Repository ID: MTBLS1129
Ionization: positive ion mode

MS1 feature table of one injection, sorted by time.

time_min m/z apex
3.74 685.689 3.2e3
3.74 337.223 3.5e3
3.75 177.953 6.5e3
3.75 126.990 5.5e3
3.75 312.217 3.9e3
3.75 333.214 3.3e3
3.75 219.896 3.3e3
3.75 282.903 3.9e3
3.75 278.024 3.5e3
3.75 328.083 3.1e3
3.76 326.084 9.3e3
3.77 218.971 4.1e3
3.78 115.959 3.8e3
3.78 786.598 3.4e3
3.78 199.187 5.5e3
3.78 761.577 3.9e3
3.79 785.421 3.7e3
3.79 255.010 3.3e3
3.80 272.933 9.4e3
3.80 440.256 3.3e3
3.82 204.174 5.1e3
3.82 440.264 3.2e3
3.83 414.334 1.3e4
3.83 257.975 4.6e3
3.83 872.224 3.7e3
3.83 871.970 3.5e3
3.83 229.139 3.4e3
3.84 255.945 1.3e4
3.84 398.761 5.3e3
3.84 219.896 3.2e3
3.84 218.974 4.1e3
3.84 478.328 3.2e3
3.85 758.566 1.1e4
3.85 126.996 5.4e3
3.86 361.200 3.2e3
3.86 409.189 1.3e4
3.86 218.151 6.3e3
3.86 273.951 4.2e3
3.86 761.585 3.8e3
3.86 225.609 3.7e3
3.86 375.212 3.5e3
3.86 389.247 3.4e3
3.87 317.210 2.1e4
3.87 335.221 1.2e4
3.87 205.097 5.1e3
3.87 225.613 3.8e3
3.87 187.089 3.2e3
3.88 279.092 9.0e3
3.88 784.581 6.8e3
3.89 887.429 3.4e3
3.90 759.571 5.5e3
3.90 782.563 5.4e3
3.90 758.127 3.2e3
3.90 256.954 3.6e3
3.91 126.990 5.0e3
3.91 399.768 4.9e3
3.92 439.229 4.4e3
3.93 785.584 4.0e3
3.93 699.960 3.9e3
3.93 810.592 3.3e3
3.94 257.975 3.7e3
3.95 126.997 4.4e3
3.96 760.580 1.2e4
3.96 786.596 6.7e3
3.99 282.903 3.5e3
3.99 786.598 7.2e3
4.00 229.139 3.1e3
4.01 299.101 1.8e4
4.01 347.230 1.3e4
4.01 188.917 1.2e4
4.01 280.094 8.3e3
4.02 758.573 7.4e3
4.02 780.551 3.3e3
4.03 447.234 2.1e4
4.03 172.064 1.1e4
4.03 452.309 8.0e3
4.03 209.131 6.8e3
4.03 463.202 4.8e3
4.03 255.010 3.8e3
4.03 183.115 3.2e3
4.03 481.211 3.2e3
4.03 269.153 1.2e4
4.04 181.070 6.0e3
4.04 758.567 5.5e3
4.06 353.109 4.7e3
4.07 219.896 3.5e3
4.07 218.974 3.3e3
4.09 218.148 5.3e3
4.09 177.955 4.7e3
4.09 808.586 3.7e3
4.09 219.899 3.4e3
4.10 255.942 1.1e4
4.10 282.907 3.4e3
4.11 427.265 1.0e4
4.11 452.310 7.2e3
4.13 296.115 8.5e3
4.13 299.109 1.0e4
4.15 115.961 4.1e3
4.15 256.958 3.5e3
4.16 218.151 5.5e3
4.16 391.205 3.2e3
4.17 375.234 6.6e3
4.17 126.994 4.5e3
4.17 368.239 4.2e3
4.18 250.112 4.3e3
4.19 213.145 6.8e3
4.19 393.220 4.5e3
4.19 335.219 3.4e3
4.20 255.945 1.0e4
4.20 229.139 3.1e3
4.21 357.136 4.7e3
4.21 471.183 1.7e4
4.21 115.959 3.9e3
4.21 255.010 3.7e3
4.22 452.311 7.6e3
4.22 257.975 4.1e3
4.22 218.977 3.5e3
4.23 255.942 1.1e4
4.23 261.107 8.4e3
4.23 266.170 3.8e3
4.24 404.133 4.9e3
4.24 307.181 3.6e3
4.25 231.907 6.7e3
4.26 482.145 7.7e3
4.26 356.072 3.2e3
4.26 314.135 3.0e3
4.27 361.243 3.5e3
4.27 434.157 1.0e4
4.27 401.178 9.2e3
4.27 219.171 5.4e3
4.27 403.174 4.5e3
4.27 465.139 3.8e3
4.27 786.595 3.2e3
4.27 467.139 3.2e3
4.28 88.020 1.2e4
4.28 439.162 8.2e3
4.28 435.378 5.3e3
4.28 474.129 5.0e3
4.28 202.216 1.1e4
4.28 483.137 3.4e3
4.30 423.235 1.1e4
4.30 290.073 9.7e3
4.31 369.194 1.6e4
4.31 277.212 6.5e3
4.31 292.073 4.8e3
4.31 256.954 3.5e3
4.31 262.110 7.8e3
4.31 295.224 6.2e3
4.31 176.095 4.6e3
4.31 387.205 3.9e3
4.31 163.074 3.4e3
4.31 245.135 3.1e3
4.33 218.148 5.2e3
4.33 96.960 3.1e3
4.34 262.236 1.2e4
4.34 301.215 7.3e3
4.34 377.229 6.9e3
4.34 319.224 6.0e3
4.35 221.163 2.2e4
4.37 218.974 3.7e3
4.37 229.139 3.4e3
4.37 111.009 3.2e3
4.38 236.999 6.0e3
4.38 176.553 3.7e3
4.39 429.224 1.0e4
4.39 245.135 5.7e3
4.39 323.082 3.8e3
4.39 219.896 3.7e3
4.39 257.979 3.5e3
4.40 163.075 4.4e3
4.40 758.559 3.8e3
4.40 219.899 3.7e3
4.41 90.525 3.8e3
4.41 627.541 3.1e3
4.41 216.098 5.4e3
4.42 177.951 5.9e3
4.42 181.086 5.9e3
4.42 282.903 3.9e3
4.43 210.185 3.8e3
4.43 758.567 3.5e3
4.44 218.148 5.8e3
4.47 627.533 3.6e3
4.50 786.598 3.0e3
4.51 316.053 1.6e4
4.51 188.919 1.5e4
4.51 318.876 1.1e4
4.51 101.949 1.0e4
4.51 231.904 8.3e3
4.51 273.953 8.2e3
4.51 280.094 7.2e3
4.52 126.989 5.3e3
4.52 627.540 3.5e3
4.52 243.628 3.4e3
4.53 353.247 8.5e3
4.53 371.258 5.1e3
4.53 115.960 4.5e3
4.53 181.122 3.9e3
4.54 256.954 3.3e3
4.54 627.533 3.8e3
4.54 229.139 3.2e3
4.56 255.942 1.2e4
4.56 557.217 6.9e3
4.56 177.953 5.2e3
4.58 82.014 6.5e3
4.59 255.013 3.1e3
4.60 287.173 8.8e3
4.60 393.196 4.2e3
4.62 367.136 6.4e3
4.62 134.117 6.1e3
4.62 219.896 3.9e3
4.63 231.907 7.0e3
4.63 218.151 6.1e3
4.63 282.907 3.7e3
4.63 229.142 3.1e3
4.64 272.936 8.2e3
4.65 250.177 1.2e4
4.65 225.911 3.2e3
4.66 344.872 3.3e3
4.66 104.008 3.6e3
4.67 301.074 5.3e3
4.67 218.974 3.6e3
4.68 261.110 3.8e3
4.68 177.949 5.5e3
4.68 115.961 4.6e3
4.69 255.945 1.2e4
4.70 271.188 1.5e4
4.70 345.106 1.1e4
4.71 218.971 3.1e3
4.71 247.176 6.9e3
4.71 126.990 5.4e3
4.72 223.063 4.2e3
4.72 90.526 4.0e3
4.72 259.120 7.5e3
4.72 277.130 4.1e3
4.72 467.470 3.1e3
4.73 292.150 2.1e4
4.73 583.254 1.0e4
4.73 236.999 6.1e3
4.73 218.148 5.3e3
4.73 282.907 3.8e3
4.74 255.942 1.2e4
4.74 218.977 3.2e3
4.75 156.040 1.0e4
4.75 165.046 6.8e3
4.75 126.994 4.9e3
4.75 257.975 3.6e3
4.75 255.010 3.5e3
4.75 758.561 3.2e3
4.76 261.107 3.3e3
4.76 147.035 4.9e3
4.77 219.899 3.9e3
4.77 278.027 3.0e3
4.77 255.945 1.2e4
4.77 206.188 3.4e3
4.77 758.568 3.3e3
4.78 359.293 4.4e3
4.78 261.110 3.2e3
4.78 103.954 3.5e3
4.80 254.105 2.0e4
4.80 392.179 1.8e4
4.80 239.082 1.1e4
4.80 195.091 6.9e3
4.80 253.095 6.8e3
4.80 446.228 4.4e3
4.80 605.546 4.1e3
4.80 211.085 4.1e3
4.80 241.095 5.1e3
4.80 246.077 3.5e3
4.82 219.896 3.8e3
4.83 353.154 8.2e3
4.83 493.245 4.3e3
4.83 233.127 4.1e3
4.83 431.276 4.1e3
4.83 357.276 3.8e3
4.83 224.627 3.1e3
4.83 447.240 5.7e3
4.84 244.638 9.0e3
4.84 277.178 3.5e3
4.86 177.953 5.4e3
4.86 240.229 3.9e3
4.86 343.292 3.7e3
4.86 365.274 4.7e3
4.86 240.232 4.3e3
4.87 255.153 5.7e3
4.89 350.138 3.9e3
4.90 208.943 7.0e3
4.90 218.974 3.3e3
4.92 407.239 1.5e4
4.92 318.300 3.1e3
4.93 344.872 3.1e3
4.93 408.391 3.5e3
4.94 218.974 3.4e3
4.95 229.139 3.5e3
4.95 627.536 3.4e3
4.97 344.217 5.3e3
4.97 358.226 3.6e3
4.97 128.950 1.6e4
4.97 583.255 4.3e3
4.97 229.142 3.9e3
4.98 245.077 6.5e3
4.98 385.303 4.8e3
4.98 257.975 3.1e3
4.98 273.951 3.2e3
4.99 103.954 3.7e3
5.00 272.933 8.9e3
5.01 158.960 1.1e4
5.01 237.002 5.0e3
5.01 627.529 3.3e3
5.01 188.919 1.5e4
5.01 318.875 1.1e4
5.01 231.907 9.4e3
5.01 316.932 8.8e3
5.01 100.111 4.3e3
5.01 409.257 3.7e3
5.02 239.966 9.2e3
5.02 154.004 3.7e3
5.02 255.942 1.4e4
5.02 229.139 3.8e3
5.02 219.896 3.5e3
5.03 260.238 3.4e3
5.05 282.903 4.5e3
5.05 231.904 6.3e3
5.05 236.999 5.1e3
5.06 374.160 7.1e3
5.06 217.104 3.1e3
5.07 282.907 4.3e3
5.08 279.089 7.8e3
5.09 236.999 4.8e3
5.09 443.229 3.7e3
5.09 218.974 3.4e3
5.09 112.977 1.6e4
5.09 301.073 3.6e3
5.09 471.353 3.5e3
5.10 218.151 5.6e3
5.11 318.105 1.5e4
5.11 495.224 5.0e3
5.11 539.202 4.1e3
5.11 526.196 3.1e3
5.12 320.103 6.8e3
5.12 272.936 8.1e3
5.13 282.907 4.3e3
5.13 256.954 4.0e3
5.14 257.975 3.2e3
5.14 351.213 3.3e3
5.15 273.951 3.3e3
5.16 378.312 1.6e4
5.16 350.985 6.9e3
5.17 236.999 4.9e3
5.17 251.000 3.9e3
5.17 329.004 3.7e3
5.17 327.009 3.5e3
5.17 348.988 7.2e3
5.18 256.299 7.6e3
5.18 414.331 4.9e3
5.19 327.179 4.9e3
5.19 231.907 6.8e3
5.19 410.410 4.4e3
5.20 257.975 3.4e3
5.20 407.239 9.0e3
5.20 375.212 6.8e3
5.20 760.587 4.2e3
5.21 228.267 5.9e3
5.22 256.954 3.4e3
5.22 372.240 4.1e3
5.23 344.875 3.2e3
5.25 126.993 4.6e3
5.25 242.282 3.5e3
5.26 255.010 3.1e3
5.27 229.142 3.5e3
5.27 225.911 4.1e3
5.27 603.533 3.6e3
5.28 219.896 3.3e3
5.28 238.216 5.1e3
5.28 273.951 3.3e3
5.28 125.083 3.0e3
5.29 218.151 5.5e3
5.31 217.104 3.1e3
5.32 298.274 1.9e4
5.32 320.254 8.8e3
5.32 174.127 1.7e4
5.32 255.945 1.2e4
5.32 369.310 4.1e3
5.32 475.299 3.6e3
5.33 177.955 4.2e3
5.33 786.593 3.6e3
5.33 324.237 3.8e3
5.34 209.189 3.5e3
5.34 236.999 5.3e3
5.34 168.028 5.0e3
5.35 404.326 5.4e3
5.35 282.903 4.4e3
5.35 255.942 1.2e4
5.36 453.172 3.6e3
5.38 229.139 3.5e3
5.39 215.093 5.3e3
5.40 627.534 4.7e3
5.41 453.166 6.1e3
5.41 437.192 1.9e4
5.41 514.314 3.2e3
5.42 415.210 7.2e3
